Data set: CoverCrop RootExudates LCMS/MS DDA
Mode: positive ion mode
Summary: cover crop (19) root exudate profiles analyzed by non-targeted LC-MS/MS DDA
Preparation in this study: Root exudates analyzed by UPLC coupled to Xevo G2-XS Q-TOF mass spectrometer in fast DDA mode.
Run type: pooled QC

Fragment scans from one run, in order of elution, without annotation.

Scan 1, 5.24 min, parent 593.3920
593.3994 100
341.2556 43
520.8722 42
521.3776 38
464.8424 32
464.8189 30
489.0054 25
408.2991 24
528.3647 24
521.8701 23
533.1304 20
585.4010 19
584.8996 17
512.3685 15

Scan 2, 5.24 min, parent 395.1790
378.2234 100
207.0642 60
377.1481 53
112.1093 50
335.2049 45
395.1736 45
149.0316 42
338.1341 42
280.1344 41
350.2168 41
106.0695 40
262.1893 39
233.1180 38
95.0542 37

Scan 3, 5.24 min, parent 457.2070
403.6932 100
189.0966 84
174.1507 82
200.1392 71
325.1708 57
112.1213 54
413.2205 54
428.7206 54
150.0920 51
412.1762 50
381.1330 50
227.1030 48
384.2517 48
423.2646 48

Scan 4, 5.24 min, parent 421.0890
265.1078 100
207.0647 54
229.0483 40
149.0260 35
266.1161 17
404.2858 16
210.1524 13
363.1934 13
243.1061 12
100.1141 12
403.2338 12
190.0733 11
230.0605 11
213.1997 10

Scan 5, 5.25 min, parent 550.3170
275.1069 100
254.1842 93
393.1707 88
184.0850 83
232.7552 78
165.1004 77
174.1499 74
492.1774 68
319.8249 65
309.1940 63
104.1077 59
309.1759 57
402.9810 56
275.0703 53

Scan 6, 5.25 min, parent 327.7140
114.0920 100
233.0702 20
213.1937 19
160.0613 12
161.0686 12
307.1777 11
225.1609 10
196.1701 10
228.1863 10
168.1419 10
228.1720 10
292.1032 8
311.3754 8
239.1724 8

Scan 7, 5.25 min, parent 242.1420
134.0972 100
161.1081 56
107.0871 38
114.0928 38
96.0804 25
123.0828 21
139.1436 21
224.1770 19
142.0903 17
160.0999 16
137.0904 15
214.1569 15
125.0588 15
160.1186 15

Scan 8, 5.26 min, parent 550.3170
315.7325 100
532.3140 73
162.1290 57
321.2266 57
469.7027 51
322.2056 50
439.2018 50
460.2940 44
406.1385 43
514.3257 43
230.1388 42
111.0779 41
231.2301 41
348.1876 41

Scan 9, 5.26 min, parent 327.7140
114.0922 100
196.1743 14
155.1279 14
148.1223 13
189.0421 9
147.0937 9
160.1006 9
227.1730 9
184.1649 9
209.1661 8
247.1439 8
214.1990 8
285.1580 7
310.1760 7

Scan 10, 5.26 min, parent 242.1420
134.0945 100
161.1100 76
125.0630 54
134.1010 43
114.0959 37
124.0728 30
159.1069 29
133.1059 27
81.0739 26
69.0772 25
227.0810 22
55.0565 21
96.0870 21
196.1699 19

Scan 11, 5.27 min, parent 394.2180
186.1542 100
156.0744 95
377.2018 93
163.0825 91
95.0911 88
83.0907 86
270.1559 83
223.0876 82
182.1688 79
211.0663 78
376.2124 76
265.1147 75
283.1594 74
358.2556 74

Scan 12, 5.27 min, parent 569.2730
184.0769 100
551.3023 98
104.1081 82
324.2641 74
551.6537 72
552.3272 68
399.1399 57
362.1345 56
253.1535 51
181.0477 46
452.2277 42
192.1656 41
393.2404 41
283.7269 40

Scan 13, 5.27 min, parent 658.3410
272.1524 100
509.2809 74
456.7067 70
572.3080 68
477.7090 58
176.0957 56
518.1647 52
613.2868 48
391.2213 46
309.1854 43
569.8606 42
268.1067 41
322.2536 41
329.1098 41

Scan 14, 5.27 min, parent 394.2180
156.0783 100
293.1914 68
377.1966 65
186.1519 51
179.1072 50
305.1818 48
271.1570 47
321.1718 43
117.0753 40
281.1403 38
176.1114 37
281.1546 35
112.1131 35
335.1503 35

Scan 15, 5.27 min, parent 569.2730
253.1461 100
104.1124 98
318.7362 67
184.0781 65
412.2112 63
191.1154 56
273.1190 55
541.0863 51
264.1430 49
552.3221 49
149.0260 48
560.4200 41
184.0681 35
511.2474 35

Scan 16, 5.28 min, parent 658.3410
577.2735 100
652.9456 74
629.0945 64
514.1680 61
447.1053 58
649.9546 56
468.1234 54
274.1122 51
307.1344 48
625.9223 48
278.2063 47
640.2734 47
439.1724 46
359.1766 45

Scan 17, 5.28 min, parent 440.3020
114.0931 100
440.3076 67
227.1743 65
228.1556 36
149.0630 35
209.1674 33
155.1260 31
268.2246 30
123.0428 28
213.1978 28
175.1128 27
135.1190 26
322.1830 26
141.0692 25

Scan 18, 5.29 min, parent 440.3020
114.0909 100
268.2109 33
254.2143 30
196.1695 29
422.2423 26
440.3023 24
155.1307 23
295.1628 21
131.0932 21
268.7314 18
164.1414 18
279.2086 17
211.1830 16
326.2760 16

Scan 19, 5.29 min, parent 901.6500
901.6457 100
767.3342 1
881.4248 1
818.3371 1
871.3976 1
586.4009 1

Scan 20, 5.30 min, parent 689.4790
548.3419 100
630.1453 57
672.3311 53
517.4120 45
667.4724 44
630.8463 39
655.2997 38
386.1738 35
484.0670 35
659.2574 35
270.0018 35
645.3168 33
685.3676 33
296.0787 30

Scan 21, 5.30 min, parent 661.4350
661.4286 100
644.2520 9
236.0993 6
120.0887 5
465.2610 5
271.0838 5
535.3038 5
516.9232 4
577.4323 4
112.1223 4
264.2104 4
613.1212 4
638.1949 4
546.3354 4

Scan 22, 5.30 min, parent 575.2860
557.3422 100
358.2680 66
267.1034 63
495.2223 61
558.3030 61
453.9558 60
346.2365 58
567.7392 58
213.1652 55
510.3712 55
177.1460 54
281.7066 54
396.8077 54
438.3275 54

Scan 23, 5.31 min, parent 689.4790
671.9493 100
553.3752 58
413.2278 57
484.6699 53
486.7237 53
672.2834 52
355.2222 49
655.3307 48
533.4578 46
245.1269 45
478.1425 44
593.3057 43
558.8694 42
576.6028 42

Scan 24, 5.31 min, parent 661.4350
661.4435 100
560.3062 4
645.2715 3
644.2938 3
285.1070 3
598.3873 2
582.9293 2
123.0828 2
191.1192 2
609.9032 2
611.8448 2
644.3448 2
112.0550 2
411.0829 2

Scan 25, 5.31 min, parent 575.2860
100.1219 100
305.2151 100
495.3701 93
358.2680 89
133.0909 73
453.8255 72
388.7979 72
407.0813 64
388.2776 61
499.3525 61
540.2772 60
207.0659 58
188.1036 55
303.1471 54

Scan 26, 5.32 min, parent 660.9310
645.2026 100
645.5770 93
135.0862 85
596.9281 83
490.3203 74
527.6468 59
248.1312 57
652.4352 57
644.4732 53
572.2171 52
601.3485 51
133.0900 50
558.6624 49
581.0684 48

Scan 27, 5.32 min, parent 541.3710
341.2460 100
114.0948 61
523.3835 59
228.1625 53
323.2355 52
414.3416 43
411.2873 37
524.3706 37
266.2123 34
525.3704 30
340.2667 29
524.3882 28
340.2518 28
114.0887 27

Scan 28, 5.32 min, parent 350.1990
114.0947 100
147.1194 81
149.0957 76
350.2041 72
275.2008 72
119.0830 60
145.1018 59
229.1973 58
91.0548 57
159.1215 56
133.1058 53
107.0491 51
131.0868 44
107.0890 41

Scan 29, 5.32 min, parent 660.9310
652.4574 100
528.3078 94
209.1259 79
642.9440 77
633.3327 61
449.2572 58
638.9507 55
582.4231 53
337.7025 52
114.0877 50
389.1675 48
413.2041 47
586.3779 41
184.0711 39

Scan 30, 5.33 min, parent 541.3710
523.3901 100
341.2475 66
411.2830 46
414.3431 45
210.1515 38
340.2629 36
523.3690 27
215.0786 25
266.2085 24
114.0897 22
323.2344 18
227.1730 18
224.1270 18
342.2455 18

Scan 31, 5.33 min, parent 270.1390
107.0881 100
93.0691 81
81.0766 57
133.1032 57
91.0561 47
95.0867 45
131.0873 41
105.0691 37
79.0563 30
81.0688 29
255.1243 27
92.0635 27
100.1187 22
182.1560 21

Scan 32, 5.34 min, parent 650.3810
578.4150 100
520.8896 96
521.8837 80
633.3647 63
133.0901 59
577.4141 56
465.3420 44
621.8911 42
628.3757 40
642.4562 38
617.2977 37
641.3967 36
488.7372 33
378.2413 32

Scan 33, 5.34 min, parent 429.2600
114.0924 100
429.2640 8
132.1038 7
152.0761 6
412.2231 6
115.0948 5
139.1161 5
411.1970 4
151.0797 4
347.1525 4
331.7256 3
120.0873 3
100.1213 3
308.2787 3

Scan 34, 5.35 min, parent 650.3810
578.4174 100
577.9156 71
133.0883 69
642.4616 67
228.1567 50
241.1738 47
641.4335 46
184.0753 39
464.8260 39
605.2986 38
528.3450 36
521.3697 34
641.9366 32
520.8792 31

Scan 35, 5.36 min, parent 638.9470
566.9199 100
630.4666 84
573.4190 71
566.4277 63
629.9523 55
454.3412 53
573.9099 51
114.0908 47
501.8754 45
503.4166 41
341.2567 39
564.4337 39
630.4363 39
567.4066 35

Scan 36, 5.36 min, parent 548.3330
253.1734 100
168.0452 68
377.2047 68
113.0791 62
530.3376 60
531.3030 60
475.1159 59
109.1122 55
461.7309 55
210.1448 54
442.1841 53
540.4409 52
123.0765 51
453.3431 48

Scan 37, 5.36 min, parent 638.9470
630.4506 100
638.9489 69
631.4774 61
630.9633 32
566.9199 31
566.9370 30
495.3875 27
510.8699 26
582.2415 26
242.1332 24
435.3259 23
228.1628 22
557.9252 22
599.5962 21

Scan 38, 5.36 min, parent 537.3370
408.2859 100
305.1592 80
114.0924 55
228.1636 46
463.8326 39
464.8255 38
479.2759 30
130.0517 28
100.1152 28
135.0932 26
343.2099 26
194.1640 25
305.1751 24
109.1024 22

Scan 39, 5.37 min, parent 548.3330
406.2709 100
531.3170 89
476.3691 79
530.3129 76
217.1313 69
268.2300 63
276.7364 63
531.2862 56
399.2193 56
462.7838 55
184.0735 54
340.9304 47
460.1759 47
368.1218 46

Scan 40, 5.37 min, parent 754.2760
315.1127 100
316.1191 17
536.2183 14
465.1801 13
754.2812 12
649.2348 10
736.2840 9
737.2844 9
518.2104 9
649.2613 8
621.2493 7
431.1658 7
403.1796 7
736.2627 7

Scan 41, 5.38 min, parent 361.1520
321.1683 100
262.1506 48
262.1390 33
321.1846 24
192.9962 23
280.1638 21
263.1432 20
113.0568 20
245.1167 20
274.1794 20
280.2009 18
234.0830 17
171.1175 16
321.1383 16

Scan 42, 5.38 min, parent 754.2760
315.1140 100
465.1800 25
649.2455 17
736.2535 9
737.2877 8
508.2268 8
318.1085 8
536.2128 7
650.2393 7
316.1135 7
403.1737 6
604.2241 6
518.2079 6
665.2648 6

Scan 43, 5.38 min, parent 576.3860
559.3074 100
560.2482 73
382.2862 70
321.1776 57
567.4230 55
421.1503 52
562.4073 51
504.7729 48
268.7165 47
453.3536 45
114.0938 44
471.8822 44
504.3697 44
228.1657 42

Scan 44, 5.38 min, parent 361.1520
321.1680 100
262.1457 47
244.0677 44
361.1547 39
263.1496 30
132.0921 28
273.2311 26
146.0773 25
321.1435 23
121.1009 22
304.7635 19
247.1547 18
183.0763 17
176.0698 17

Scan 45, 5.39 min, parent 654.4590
637.4641 100
636.4777 91
228.1714 40
340.2560 37
210.1495 37
506.3716 29
228.1629 29
636.4459 28
227.1828 28
266.2249 26
523.3914 26
341.2404 24
575.9211 21
527.4203 21

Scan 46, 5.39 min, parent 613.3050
263.1524 100
524.1036 58
536.3184 57
569.3013 53
182.0905 51
595.2438 51
454.1707 47
336.0862 38
341.2450 38
480.6853 36
165.0982 35
494.3004 35
567.3137 35
427.1572 35

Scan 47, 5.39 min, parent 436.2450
214.1074 100
348.1898 93
379.2235 86
114.0878 73
418.2715 61
218.1882 59
100.1101 58
179.1119 57
379.1659 57
418.2986 55
225.1582 54
115.0950 53
350.1319 52
419.2443 52

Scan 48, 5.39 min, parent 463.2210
340.2772 100
114.0877 84
320.2285 59
162.1279 55
98.0996 49
268.2148 49
223.0624 46
306.1221 45
332.1943 42
325.1448 40
283.1731 39
382.2192 39
446.3625 39
171.1277 38

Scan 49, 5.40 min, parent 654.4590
636.4659 100
637.4766 80
414.3276 63
192.0751 59
523.3813 57
523.3967 55
114.0927 52
411.2938 49
410.2982 44
510.4022 44
221.1428 41
467.1550 41
491.2813 39
637.4542 35

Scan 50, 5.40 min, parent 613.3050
191.1049 100
253.1456 81
412.7080 61
401.2085 54
459.3529 54
420.3048 53
489.1215 52
440.2478 50
354.1770 45
313.1564 44
486.2038 43
430.8269 40
310.9063 39
578.2291 39

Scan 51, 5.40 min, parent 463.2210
114.0887 100
189.1411 44
450.2973 38
266.2266 35
417.2092 34
220.1890 30
284.2220 28
403.1451 28
422.1873 26
390.1811 26
137.1072 24
277.2289 23
309.1703 21
340.1291 21

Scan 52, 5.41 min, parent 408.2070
408.2072 100
390.2206 82
334.2123 44
224.1015 42
167.0461 40
372.2061 36
253.8246 35
241.0865 35
292.1500 33
261.1483 32
350.1616 31
112.1128 30
264.1584 30
149.0294 29

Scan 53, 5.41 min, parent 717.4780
717.4856 100
312.1389 5
274.1223 4
181.0918 4
602.2571 3
135.0896 3
439.1942 3
674.3680 3
138.0910 3
692.6171 2
575.2738 2
603.2625 2
438.2033 2
527.2974 2

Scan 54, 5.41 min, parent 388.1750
114.0997 100
161.0994 61
306.1235 59
148.1211 58
114.0923 49
371.2648 48
345.2518 46
165.1326 44
306.1085 39
136.1245 35
213.1983 35
260.1249 35
370.2053 35
192.1055 34

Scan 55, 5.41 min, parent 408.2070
190.1236 100
345.6828 99
262.1512 92
144.1032 91
391.1634 88
182.1612 81
372.2178 79
133.0705 78
351.1539 78
391.1969 77
133.1084 74
390.2281 73
368.2255 70
171.1083 67

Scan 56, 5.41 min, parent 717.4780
717.4863 100
603.2715 3
418.1360 2
138.0943 2
629.4483 2
473.2773 2
291.1183 2
587.2540 2
584.2668 2
646.6133 2
146.0695 2
699.4218 2
328.1831 1
166.0847 1

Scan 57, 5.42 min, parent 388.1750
114.0909 100
306.1125 99
326.2991 63
347.1854 62
114.1002 60
155.1317 58
324.7630 55
344.2173 54
109.0557 53
112.1140 51
172.1211 50
276.7191 45
307.0885 44
120.0910 42

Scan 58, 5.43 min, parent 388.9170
114.0912 100
148.1220 27
372.2514 23
255.1502 17
220.1872 17
182.1544 17
109.0678 16
100.1176 16
290.2198 14
317.2003 14
324.7632 14
196.1699 14
96.0832 13
326.2857 13

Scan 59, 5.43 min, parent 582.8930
510.3759 100
453.8372 59
501.3815 49
573.9142 45
228.1577 43
574.9098 39
324.7504 35
114.0870 33
438.3397 32
510.8779 32
435.3330 30
341.2480 28
437.8387 28
223.1582 28

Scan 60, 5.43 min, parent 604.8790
588.3220 100
207.0706 51
135.1211 45
397.2927 44
447.3553 38
587.3616 38
337.1416 34
395.1327 34
444.3005 34
569.4269 33
243.1756 32
463.3140 32
529.2640 32
368.0974 30

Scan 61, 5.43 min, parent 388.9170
114.0924 100
205.1775 26
187.1190 26
372.2578 24
148.1184 23
268.2136 23
322.2589 23
114.0994 21
317.2065 20
223.1467 18
349.1626 17
296.7558 17
214.1357 16
100.1090 16

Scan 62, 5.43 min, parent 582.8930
510.3752 100
114.0916 91
228.1610 64
341.2406 56
341.2537 55
437.8369 54
438.3444 50
210.1512 39
501.3712 39
510.8724 37
381.7994 34
196.1842 33
397.2924 33
209.1657 32

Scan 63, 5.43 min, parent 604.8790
350.1516 100
245.1905 94
112.1199 69
395.1259 65
588.3143 65
319.1067 56
473.7950 55
289.7221 53
363.1281 50
319.7318 49
326.2151 48
233.0239 42
307.1054 40
309.1528 37

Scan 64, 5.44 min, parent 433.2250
114.0931 100
227.1941 39
100.0756 38
220.1872 37
231.1507 27
379.3071 26
393.2297 23
376.2665 22
415.2282 22
149.0787 21
193.1292 20
416.2842 20
196.1714 20
100.0694 20

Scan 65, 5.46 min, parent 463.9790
114.0924 100
196.1695 30
210.1544 25
268.2144 20
220.1855 19
220.2011 18
447.2822 16
218.1310 15
438.3487 15
268.7132 15
112.0774 14
439.3638 13
333.7702 13
155.1297 13

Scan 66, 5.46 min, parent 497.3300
114.0908 100
268.2182 59
462.3029 34
387.3141 29
323.2354 26
398.2214 26
210.1467 24
196.1651 24
299.3498 21
269.2202 20
497.3270 20
326.2878 19
194.1301 18
479.2992 18

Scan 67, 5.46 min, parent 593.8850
408.2836 100
521.8740 89
521.3784 76
464.8235 60
519.3577 54
464.3271 53
522.3677 49
464.7682 49
408.7827 46
502.7711 39
228.1618 35
582.3532 35
465.3265 35
341.2506 33

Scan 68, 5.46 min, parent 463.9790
114.0928 100
268.2162 49
276.7297 36
155.1278 25
333.2711 22
209.1670 21
100.1142 20
228.1694 18
439.3615 17
436.3152 16
241.1605 16
228.1599 15
222.1303 15
128.0733 14

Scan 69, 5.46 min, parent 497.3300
114.0890 100
181.1263 70
174.1547 66
258.1703 60
320.1843 60
211.1100 54
226.1245 50
247.1930 48
209.1660 48
107.0830 47
212.1822 46
312.1363 44
462.2863 43
480.2441 43

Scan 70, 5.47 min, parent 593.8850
408.2833 100
464.8314 52
465.3234 48
521.8625 36
584.8924 36
521.3729 31
585.8837 27
521.3506 27
585.3952 26
114.0902 25
337.2074 19
564.8036 19
522.3713 19
392.7894 17

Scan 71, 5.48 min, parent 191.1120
105.0702 100
91.0541 74
119.0842 73
117.0715 52
123.0798 48
135.0848 47
151.0529 45
77.0417 38
115.0532 36
131.0868 29
68.9852 25
145.0632 19
136.0880 19
118.0823 17

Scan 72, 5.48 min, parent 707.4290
133.0856 100
707.4333 32
177.1091 28
89.0620 22
133.0972 13
327.2057 12
265.1660 11
177.1184 11
239.1475 9
201.1007 8
99.0438 8
221.1399 8
653.3720 8
134.0944 7

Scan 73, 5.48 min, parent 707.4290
133.0872 100
177.1123 66
89.0622 65
328.2177 18
177.1245 12
707.4303 11
319.2246 11
427.1636 10
213.1627 8
265.1705 8
87.0442 8
684.6809 8
239.1476 7
586.4298 7

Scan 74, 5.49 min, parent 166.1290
84.9619 100
84.9567 25
140.0559 21
77.0394 20
139.0589 16
55.0755 11
139.0528 10
79.0549 9
93.0734 9
91.0550 8
80.0561 8
121.0920 7
103.0619 6
109.0754 6

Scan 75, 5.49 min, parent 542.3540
114.0916 100
228.1662 39
228.1543 27
524.3656 16
410.3014 14
245.1889 13
298.1971 12
524.3845 11
227.1920 10
298.1036 9
466.3188 8
115.0775 8
115.0950 7
239.0985 7

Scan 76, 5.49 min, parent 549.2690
505.2662 100
531.2990 67
319.1755 53
317.1334 53
516.2880 53
303.1681 49
231.1854 45
436.3211 42
396.2593 41
261.1171 39
125.1041 39
357.6636 38
449.3423 37
331.7425 32

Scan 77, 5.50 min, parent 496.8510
114.0921 100
425.3397 77
212.1161 54
341.2389 52
220.1904 50
460.2354 40
364.2429 39
210.1516 37
268.2149 36
436.3251 36
342.2675 35
416.2268 34
196.1701 34
453.2599 33

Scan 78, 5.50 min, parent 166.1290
84.9608 100
139.0532 18
151.0627 16
79.0530 14
108.0827 13
94.0631 13
152.0618 11
105.0672 9
108.9967 9
98.0962 8
107.0848 8
81.0609 7
84.9389 7
133.0620 7

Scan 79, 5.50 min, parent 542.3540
228.1609 100
114.0903 52
114.0974 43
507.3392 28
493.0615 25
229.1753 25
345.1893 24
393.2796 20
411.3010 17
524.3783 17
524.2731 15
229.1662 15
412.7565 15
534.7909 14

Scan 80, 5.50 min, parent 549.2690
207.0788 100
355.2238 68
436.3191 65
317.1549 59
114.0987 57
531.3056 57
317.1994 57
341.2505 56
430.1480 55
205.0938 51
532.3073 51
516.7738 48
207.0645 48
489.3509 44

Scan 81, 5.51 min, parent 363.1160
247.0595 100
157.0884 33
98.1016 32
133.1013 30
206.1233 30
157.0802 24
305.1079 22
305.0916 21
149.0285 21
166.1030 20
220.1066 20
247.0362 20
150.1037 19
292.1596 19

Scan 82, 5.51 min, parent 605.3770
605.3728 100
588.3157 23
395.1342 20
459.2734 16
284.2288 11
235.1633 9
562.3151 9
193.1287 9
563.3688 8
492.3128 8
495.8624 8
379.1594 8
226.1437 8
251.0832 8

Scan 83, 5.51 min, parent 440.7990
268.2169 100
114.0932 82
228.1598 46
209.1637 25
123.0813 25
276.7342 24
112.1167 22
279.2083 21
132.1073 20
114.0866 20
162.1198 20
100.1083 18
290.2068 18
326.2761 16

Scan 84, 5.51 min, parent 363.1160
247.0591 100
323.1528 33
317.1732 33
345.1844 25
247.0765 24
305.0978 21
245.1292 21
176.1143 19
81.0748 16
322.1840 15
173.1004 15
167.1548 14
96.0811 13
306.1022 13

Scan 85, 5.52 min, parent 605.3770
438.1659 100
549.3432 98
485.3379 86
309.2657 73
399.2155 71
475.8122 71
319.1690 70
366.8398 70
465.1649 68
546.2541 68
568.2909 68
318.1447 65
504.2932 65
535.2505 65

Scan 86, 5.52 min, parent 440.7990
114.0926 100
268.2194 66
228.1581 44
227.1776 26
115.0966 25
268.2079 24
220.1873 21
322.2645 19
279.2082 18
276.7292 17
297.2597 14
155.1305 12
341.2534 12
189.1386 12

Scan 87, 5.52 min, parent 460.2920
460.2944 100
114.0941 93
442.2535 59
164.0810 48
359.7399 40
286.1395 38
151.0787 34
425.2700 34
443.2174 34
215.1141 30
455.3487 30
168.0596 29
210.1696 28
210.1436 27

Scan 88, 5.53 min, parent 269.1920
152.1072 100
124.1123 72
100.1129 25
107.0870 24
125.0980 17
83.0864 16
79.0559 16
97.1027 12
93.0718 10
124.1221 10
100.1181 8
135.0796 6
153.1069 5
98.1008 5

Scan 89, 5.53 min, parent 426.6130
114.0914 100
114.0977 33
268.2121 27
215.1280 24
148.1228 23
100.1153 21
196.1724 20
155.1306 18
212.1797 17
322.2473 16
326.2812 16
292.2382 15
213.1947 15
227.1756 15

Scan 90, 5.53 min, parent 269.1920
152.1077 100
124.1123 76
100.1129 27
107.0859 24
124.1225 12
79.0548 10
125.0968 10
142.1244 8
83.0857 8
135.0812 8
153.0915 5
153.1113 4
98.0967 4
81.0711 4

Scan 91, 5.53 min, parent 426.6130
114.0926 100
155.1311 39
326.2905 21
115.0976 18
213.2030 14
389.8180 14
325.2690 13
268.2152 13
311.2333 12
341.2554 12
268.7185 12
210.1588 12
215.1371 12
340.2564 12
